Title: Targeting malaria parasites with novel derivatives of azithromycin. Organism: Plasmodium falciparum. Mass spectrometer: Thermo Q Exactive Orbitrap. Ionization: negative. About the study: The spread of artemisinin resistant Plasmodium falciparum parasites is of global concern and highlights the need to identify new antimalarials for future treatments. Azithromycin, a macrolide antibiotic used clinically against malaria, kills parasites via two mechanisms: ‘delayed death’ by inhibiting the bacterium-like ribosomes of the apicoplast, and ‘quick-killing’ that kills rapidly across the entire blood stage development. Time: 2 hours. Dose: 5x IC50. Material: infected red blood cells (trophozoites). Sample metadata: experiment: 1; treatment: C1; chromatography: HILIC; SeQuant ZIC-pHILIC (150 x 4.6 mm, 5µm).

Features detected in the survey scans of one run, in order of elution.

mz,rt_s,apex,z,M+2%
208.954,1837,3.7e4,-,-
368.885,1847,4.0e4,-,-
515.852,1848,3.5e4,-,-
325.904,1854,4.0e4,-,-
225.124,1854,3.7e4,-,-
526.838,1855,5.3e4,-,-
313.918,1859,3.4e4,-,-
96.988,1860,5.5e4,-,-
103.015,1861,3.8e4,-,-
238.109,1865,3.7e4,-,-
526.841,1869,4.9e4,-,-
375.869,1870,3.4e4,-,-
451.305,1873,6.9e4,-,-
645.148,1874,3.4e4,-,-
557.841,1879,4.4e4,-,-
451.305,1884,6.6e4,-,-
791.743,1886,3.5e4,-,-
96.988,1887,5.0e4,-,-
185.972,1887,3.4e4,-,-
272.019,1889,4.8e4,-,-
742.550,1890,3.4e4,-,-
246.898,1891,3.6e4,-,-
129.056,1897,3.4e4,-,-
420.878,1902,4.5e4,-,-
